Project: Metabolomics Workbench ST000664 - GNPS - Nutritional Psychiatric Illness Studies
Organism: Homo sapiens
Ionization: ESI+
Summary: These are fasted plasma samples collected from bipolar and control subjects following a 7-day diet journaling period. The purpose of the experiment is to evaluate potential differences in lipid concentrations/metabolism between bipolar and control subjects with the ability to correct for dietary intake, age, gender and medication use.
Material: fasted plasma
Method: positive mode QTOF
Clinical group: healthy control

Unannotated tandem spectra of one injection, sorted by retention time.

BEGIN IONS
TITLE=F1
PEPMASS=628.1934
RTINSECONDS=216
371.1013 100
355.0687 83
628.1971 55
445.1175 24
223.0632 22
281.0496 21
266.9988 20
341.0174 15
429.0907 14
611.1586 9
435.3752 8
207.0322 6
593.1572 6
177.1174 6
415.2497 5
325.0005 4
577.1323 4
297.0793 4
593.1243 4
149.0467 3
END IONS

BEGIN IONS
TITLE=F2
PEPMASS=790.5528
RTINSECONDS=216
790.5531 100
772.5438 20
184.0733 16
788.0266 1
690.4675 1
END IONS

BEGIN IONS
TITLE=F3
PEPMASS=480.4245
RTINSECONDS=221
463.4031 100
480.4228 81
281.0504 36
223.0652 22
207.0280 16
445.3653 14
372.9806 13
371.1172 13
417.3767 12
297.0883 11
266.9967 11
463.1400 9
463.3661 9
239.1546 8
149.0479 7
355.0701 7
445.1268 7
286.3125 6
191.0045 5
439.3111 5
89.0631 5
133.0903 5
195.0402 4
463.4438 4
133.0068 4
314.9810 3
463.3544 3
462.4005 3
463.1067 3
443.9871 3
257.0036 3
END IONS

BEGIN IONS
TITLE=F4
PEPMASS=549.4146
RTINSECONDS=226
540.9043 100
532.4371 90
195.0306 73
489.3281 68
489.2628 48
232.9856 47
133.0883 40
445.2216 39
429.2284 38
489.2418 36
177.1090 33
513.4377 32
485.4219 27
540.9297 24
89.0634 23
199.1265 23
251.2044 23
237.0802 19
496.2419 18
445.3129 17
414.7763 17
355.1690 15
128.9498 14
513.1771 14
491.2384 14
445.1644 13
401.0591 12
178.1353 11
279.2220 10
253.2135 10
532.2183 9
59.0586 9
514.4616 9
487.2287 9
451.3361 9
433.3376 9
END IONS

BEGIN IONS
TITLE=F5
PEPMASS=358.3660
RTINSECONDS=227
341.0963 100
358.3650 99
256.9628 32
341.1333 9
298.3032 9
274.9733 7
229.0336 6
340.3485 4
196.9230 3
182.0729 3
167.0857 3
165.0715 3
END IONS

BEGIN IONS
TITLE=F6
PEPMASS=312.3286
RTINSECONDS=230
312.3295 100
118.0865 65
295.1920 16
256.2612 13
221.1169 12
277.2098 9
295.2152 7
165.0539 7
267.2013 7
239.1278 5
121.1055 5
116.9636 5
161.0943 4
278.1934 3
59.0756 3
88.0771 3
195.0384 3
294.2108 2
57.0727 2
221.1022 2
END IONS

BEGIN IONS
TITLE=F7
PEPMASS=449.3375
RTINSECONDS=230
449.3421 100
59.0626 79
388.9920 6
238.9485 5
195.0347 4
195.0438 3
414.3207 3
207.1039 3
365.1092 3
116.9691 3
END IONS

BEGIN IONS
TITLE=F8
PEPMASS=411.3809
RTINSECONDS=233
217.0186 100
355.2262 78
149.0245 12
293.0016 7
232.9802 6
394.2257 5
150.0273 5
393.3739 4
313.1756 3
351.1873 3
299.1722 3
END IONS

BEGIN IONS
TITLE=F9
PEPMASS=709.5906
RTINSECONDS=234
425.3094 100
692.5625 35
709.5858 35
175.1314 9
233.1748 6
117.0916 5
291.2176 3
59.0513 3
END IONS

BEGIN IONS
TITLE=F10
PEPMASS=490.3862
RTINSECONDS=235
490.3853 100
100.1124 97
361.2483 15
455.3400 13
238.0743 9
473.2508 4
END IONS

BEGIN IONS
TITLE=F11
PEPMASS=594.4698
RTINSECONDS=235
594.4740 100
279.2305 44
559.4752 33
577.4835 21
100.1131 13
541.4556 7
523.4631 3
523.4285 2
487.0633 2
513.4615 2
405.3807 2
297.2367 2
137.1402 2
415.3572 2
201.1197 1
191.1407 1
577.4191 1
261.2198 1
532.2599 1
END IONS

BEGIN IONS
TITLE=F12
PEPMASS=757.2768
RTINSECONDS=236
757.2762 100
59.0632 10
184.0748 10
653.3594 4
END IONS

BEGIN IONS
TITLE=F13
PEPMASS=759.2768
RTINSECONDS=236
759.2762 100
371.0582 37
184.0700 17
59.0619 11
565.0916 10
503.1127 9
355.0745 7
565.0751 4
699.3332 4
184.0838 4
342.0285 3
565.1222 3
370.1423 3
282.0412 2
281.0443 2
715.3756 1
699.4041 1
END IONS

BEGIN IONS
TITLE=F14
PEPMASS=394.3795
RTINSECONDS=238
59.0630 100
394.3771 43
293.0050 18
232.9832 16
377.2669 7
377.3149 7
195.1232 6
377.3377 6
150.0262 4
148.8906 3
146.8743 3
168.0372 3
END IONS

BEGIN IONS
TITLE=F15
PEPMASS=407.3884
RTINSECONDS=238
195.0397 100
390.3374 80
217.0205 59
282.0505 56
281.0477 56
390.1171 40
346.9508 38
224.0667 30
171.1590 26
372.3160 26
59.0628 26
149.1302 16
109.1007 14
242.9176 10
116.9612 7
END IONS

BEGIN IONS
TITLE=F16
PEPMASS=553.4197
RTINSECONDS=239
553.4147 100
59.0626 16
535.4889 9
517.4792 9
489.4731 9
255.2367 8
535.4623 7
377.1942 7
493.0476 5
493.2278 5
217.0215 5
517.4492 4
481.3024 4
430.8757 4
369.0825 3
536.4474 3
451.3881 3
355.0708 3
195.0376 2
139.1116 2
452.3496 2
359.1828 2
433.0177 2
135.1133 2
256.9606 1
131.0812 1
499.4296 1
493.3296 1
493.0162 1
452.3346 1
377.3367 1
350.9562 1
199.1678 1
END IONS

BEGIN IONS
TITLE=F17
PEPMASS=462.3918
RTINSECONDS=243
462.3901 100
403.3564 60
445.3637 50
418.3330 45
444.3881 35
427.3578 30
341.0173 26
165.0910 20
445.1181 18
429.0939 14
167.0731 11
445.3890 11
399.3626 8
444.3682 7
137.0595 7
195.0367 6
147.0620 4
445.1416 4
135.0794 4
427.3077 3
427.3354 3
417.3616 3
151.0746 3
324.9965 3
325.0547 3
312.9938 3
281.0279 3
460.8546 3
179.0706 3
111.1195 3
97.1017 2
355.0814 2
460.8667 2
444.3088 2
417.3205 2
404.8086 2
END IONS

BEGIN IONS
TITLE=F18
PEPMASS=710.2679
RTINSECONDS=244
710.2700 100
100.1116 29
599.0436 21
537.0056 17
135.0615 15
650.1154 13
537.0346 11
701.4297 9
525.0117 7
615.0502 6
606.0896 6
195.0439 5
683.5231 4
586.1340 4
537.0203 3
675.1087 3
648.2815 3
625.4136 3
133.0813 2
318.1818 2
693.1390 2
650.0812 2
625.3694 2
483.9136 2
462.9960 2
197.0828 2
89.0597 1
675.4865 1
615.0800 1
END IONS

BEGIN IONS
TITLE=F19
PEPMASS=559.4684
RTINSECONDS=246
559.4687 100
541.4442 10
370.3497 5
327.0230 4
447.3374 4
195.0321 4
499.1504 4
429.3653 3
161.1322 2
275.2036 1
END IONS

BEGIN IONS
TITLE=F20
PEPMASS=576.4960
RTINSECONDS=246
559.4697 100
576.4930 66
279.2317 61
541.4609 13
137.1385 7
447.3555 5
523.4448 4
489.4048 4
223.1676 4
121.1023 3
END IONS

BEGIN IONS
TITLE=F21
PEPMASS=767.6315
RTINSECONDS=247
483.3516 100
767.6317 52
750.6039 35
175.1337 9
233.1768 7
291.2153 5
117.0908 5
END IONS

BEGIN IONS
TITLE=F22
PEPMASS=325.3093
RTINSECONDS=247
325.3068 100
195.0347 35
220.9701 25
208.1645 24
116.9661 21
59.0637 17
195.0412 15
308.2552 14
308.2409 13
97.0974 12
180.1726 10
71.0895 8
307.1660 7
209.1910 7
121.1009 5
83.0892 4
280.0927 4
269.2381 4
208.1828 3
93.0716 2
END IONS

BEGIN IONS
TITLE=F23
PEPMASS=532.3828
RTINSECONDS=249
532.3904 100
497.3822 43
195.0419 32
325.3169 32
403.1880 30
515.3350 21
515.4011 21
353.2948 17
313.2744 16
307.3063 13
125.0940 12
515.3146 10
137.1374 9
333.3161 8
515.3537 7
459.2920 6
259.1639 4
129.0562 3
283.2406 3
259.1474 2
171.1094 2
169.1985 2
153.1635 2
END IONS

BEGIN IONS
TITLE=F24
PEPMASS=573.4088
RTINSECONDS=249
573.4064 100
59.0631 15
195.0398 14
556.5008 7
237.0878 2
295.2290 2
275.1967 2
513.3509 2
453.1665 1
134.9741 1
413.2683 1
411.0507 1
370.3526 1
116.9619 1
502.4779 1
58.8928 1
END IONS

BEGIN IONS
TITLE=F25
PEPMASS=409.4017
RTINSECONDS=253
149.0226 100
392.2920 78
150.0271 64
167.0327 26
280.1569 20
391.3988 19
279.1578 11
71.0891 11
168.0463 10
167.0412 9
392.3515 9
121.0230 5
195.0340 5
392.3141 4
262.1627 4
END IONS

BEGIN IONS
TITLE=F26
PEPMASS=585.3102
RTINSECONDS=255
195.0350 100
465.3544 11
116.9682 9
447.3296 9
373.0651 5
134.9796 5
421.0218 4
483.3833 3
420.9726 3
END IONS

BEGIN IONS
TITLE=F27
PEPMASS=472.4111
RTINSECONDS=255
472.4052 100
59.0625 44
413.2654 39
100.1193 5
149.0250 4
454.1567 3
85.1060 1
END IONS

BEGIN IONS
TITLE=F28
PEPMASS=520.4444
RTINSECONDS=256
520.4508 100
59.0633 42
184.0755 28
502.3577 24
177.1086 23
503.2978 16
321.0234 14
309.2735 13
502.3400 9
195.0312 5
351.2787 4
END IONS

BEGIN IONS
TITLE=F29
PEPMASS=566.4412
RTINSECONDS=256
369.3482 100
372.0578 97
371.0561 42
479.3626 38
195.0377 36
479.3799 15
196.0416 13
419.3526 10
479.3979 10
135.1231 10
251.2105 8
330.0130 7
371.0378 6
464.3649 6
215.1729 5
312.0147 5
549.4366 5
116.9665 5
243.2090 4
201.1794 4
269.9491 4
310.9897 4
174.1361 4
169.1972 4
153.0559 4
329.0058 3
548.3603 3
503.4509 3
217.1930 3
119.0854 3
END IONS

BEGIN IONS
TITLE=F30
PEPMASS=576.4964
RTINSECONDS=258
559.4703 100
576.4990 76
279.2325 48
541.4460 10
523.4532 9
541.4692 7
447.3438 6
375.3272 5
461.3713 5
173.1330 4
95.0846 4
277.2176 4
137.1309 3
END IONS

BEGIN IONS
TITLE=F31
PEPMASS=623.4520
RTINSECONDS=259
623.4528 100
59.0619 15
371.0486 11
588.5182 8
371.0697 8
199.1064 2
191.1812 2
83.1039 1
343.2135 1
195.0468 1
END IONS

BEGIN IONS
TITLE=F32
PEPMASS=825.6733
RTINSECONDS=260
541.3937 100
825.6763 63
808.6503 34
175.1331 9
233.1738 6
291.2149 5
117.0914 4
END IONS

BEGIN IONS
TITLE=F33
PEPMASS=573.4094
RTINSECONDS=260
195.0383 100
59.0633 83
411.0449 34
520.4581 33
453.1785 25
555.4291 20
116.9621 19
502.4865 11
301.2220 9
513.3732 8
95.0824 5
END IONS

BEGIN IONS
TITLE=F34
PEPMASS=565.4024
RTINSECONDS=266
371.0534 100
565.4005 73
195.0362 30
329.0068 13
427.3004 9
310.9969 6
361.2499 5
133.1024 5
485.3318 4
268.9509 4
283.2061 4
116.9680 3
353.0421 3
419.2937 3
END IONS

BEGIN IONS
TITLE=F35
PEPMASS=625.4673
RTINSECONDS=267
625.4637 100
237.0829 78
431.1144 40
195.0328 39
371.0556 15
608.4894 15
59.0624 12
590.5364 7
371.0403 5
590.4489 5
116.9682 4
336.9545 4
590.5021 4
503.8217 3
431.1469 3
608.4407 3
567.3695 2
235.0631 2
END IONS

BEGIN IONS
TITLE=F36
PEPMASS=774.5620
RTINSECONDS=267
774.5577 100
756.5510 82
184.0729 32
END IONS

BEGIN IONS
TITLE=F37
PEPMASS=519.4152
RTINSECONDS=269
501.3548 100
519.4141 32
177.0515 17
59.0626 9
459.3420 8
484.3645 6
100.1120 4
398.9912 4
323.1184 4
195.0378 3
END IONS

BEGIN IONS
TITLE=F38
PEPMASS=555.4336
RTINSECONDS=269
555.4415 100
372.1032 57
59.0627 43
390.9750 35
356.0772 31
519.4639 30
223.0676 20
267.9939 15
282.0578 12
371.1012 11
493.0869 11
224.0640 9
497.2782 9
208.0352 9
519.4398 8
502.4971 8
495.3852 8
355.0719 8
477.2505 8
266.9993 8
125.1051 5
497.3929 5
408.9903 5
177.1111 5
391.0085 5
383.3302 5
349.1832 4
89.0583 3
434.9709 3
409.0203 2
361.3649 2
355.1010 2
END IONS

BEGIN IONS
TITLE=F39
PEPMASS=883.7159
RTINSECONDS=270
599.4368 100
883.7146 78
866.6944 31
233.1745 8
175.1321 7
349.2579 5
291.2179 4
117.0914 4
END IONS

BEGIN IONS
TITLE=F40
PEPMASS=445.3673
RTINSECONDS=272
445.3729 100
427.3664 39
428.3615 31
296.9953 8
203.1059 8
165.0910 7
417.3467 6
195.0395 6
387.1024 6
409.3529 6
221.1241 6
312.2931 5
177.0934 5
151.0741 5
340.9982 5
59.0626 4
328.2618 4
205.1251 4
167.0858 3
164.1071 3
191.1040 3
324.9232 3
417.3595 3
167.0650 3
410.3612 3
231.1379 2
385.3622 2
307.3047 2
202.9581 2
202.1095 2
175.1145 2
236.9348 2
204.9351 2
428.1554 1
399.0952 1
384.9695 1
END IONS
